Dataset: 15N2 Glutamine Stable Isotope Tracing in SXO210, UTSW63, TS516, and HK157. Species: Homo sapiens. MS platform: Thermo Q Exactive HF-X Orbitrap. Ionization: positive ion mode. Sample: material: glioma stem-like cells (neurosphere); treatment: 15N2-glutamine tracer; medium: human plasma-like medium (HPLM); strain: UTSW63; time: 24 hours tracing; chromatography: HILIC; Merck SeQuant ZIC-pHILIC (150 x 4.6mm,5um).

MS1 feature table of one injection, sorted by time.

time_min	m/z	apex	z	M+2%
10.86	196.877	2.7e4	-	-
10.86	340.880	2.3e4	-	-
10.86	193.133	2.3e4	-	-
10.86	241.091	2.1e4	-	-
10.86	205.081	2.0e4	-	-
10.88	90.074	4.1e4	-	-
10.88	258.979	3.0e4	-	-
10.88	274.953	2.8e4	-	-
10.88	386.152	2.5e4	-	-
10.88	650.392	2.2e4	-	-
10.90	252.971	4.6e4	-	-
10.90	297.006	3.0e4	-	-
10.90	149.059	2.5e4	-	-
10.90	85.028	2.1e4	-	-
10.92	199.998	1.0e5	-	-
10.92	315.066	2.5e4	-	-
10.92	239.148	2.1e4	-	-
10.92	342.854	2.1e4	-	-
10.92	78.956	1.8e4	-	-
10.94	396.914	3.1e4	-	-
10.94	420.831	2.6e4	-	-
10.94	356.069	2.0e4	-	-
10.96	184.919	7.6e4	-	-
10.96	100.112	3.8e4	-	-
10.96	290.268	3.1e4	-	-
10.96	299.060	2.4e4	-	-
10.96	346.981	2.3e4	-	-
10.98	412.887	2.7e4	-	-
10.98	201.071	2.4e4	-	-
10.98	445.134	1.9e4	-	-
11.00	131.117	1.6e5	-	-
11.02	328.073	6.6e4	-	-
11.02	306.092	5.3e4	-	-
11.02	224.062	2.3e4	-	-
11.02	134.081	2.1e4	-	-
11.04	283.848	3.9e4	-	-
11.04	344.891	2.2e4	-	-
11.04	185.058	2.0e4	-	-
11.06	286.848	6.3e4	-	-
11.06	284.847	3.8e4	-	-
11.06	344.047	3.5e4	-	-
11.06	148.060	3.0e4	-	-
11.06	149.070	2.5e4	-	-
11.06	350.056	2.3e4	-	-
11.06	650.392	2.1e4	-	-
11.06	142.086	2.1e4	-	-
11.06	97.064	1.9e4	-	-
11.08	300.821	3.3e4	-	-
11.08	449.112	2.6e4	-	-
11.08	118.088	2.5e4	-	-
11.08	288.850	2.4e4	-	-
11.08	127.086	2.2e4	-	-
11.08	113.059	2.2e4	-	-
11.10	302.822	3.2e4	-	-
11.12	338.340	3.1e4	-	-
11.12	276.195	2.2e4	-	-
11.12	114.892	2.1e4	-	-
11.12	111.080	1.9e4	-	-
11.12	129.102	1.8e4	-	-
11.14	200.893	4.9e4	-	-
11.14	122.089	2.9e4	-	-
11.15	90.074	4.6e4	-	-
11.15	159.112	2.9e4	-	-
11.15	356.068	2.3e4	-	-
11.15	313.174	2.2e4	-	-
11.15	157.097	2.1e4	-	-
11.17	262.863	3.7e4	-	-
11.17	386.151	2.5e4	-	-
11.17	121.101	2.4e4	-	-
11.17	370.120	2.2e4	-	-
11.17	381.078	2.1e4	-	-
11.17	101.059	2.0e4	-	-
11.17	318.933	1.8e4	-	-
11.19	165.050	2.7e5	-	-
11.19	357.007	2.5e4	-	-
11.19	180.981	2.2e4	-	-
11.21	176.875	5.8e4	-	-
11.21	147.076	2.9e4	-	-
11.21	118.065	2.4e4	-	-
11.21	250.038	2.3e4	-	-
11.21	164.128	2.3e4	-	-
11.21	171.131	1.8e4	-	-
11.23	203.150	6.3e4	-	-
11.23	216.978	3.5e4	-	-
11.23	247.003	2.9e4	-	-
11.23	466.139	2.4e4	-	-
11.23	116.107	2.2e4	-	-
11.25	80.948	1.0e5	-	-
11.25	89.107	3.9e4	-	-
11.25	299.060	2.9e4	-	-
11.27	404.857	2.0e4	-	-
11.27	380.867	2.0e4	-	-
11.29	78.956	2.5e5	-	-
11.29	104.992	1.3e5	-	-
11.29	298.186	9.9e4	-	-
11.29	311.133	3.6e4	-	-
11.29	236.898	2.6e4	-	-
11.29	239.113	2.5e4	-	-
11.29	169.001	2.4e4	-	-
11.29	118.110	2.3e4	-	-
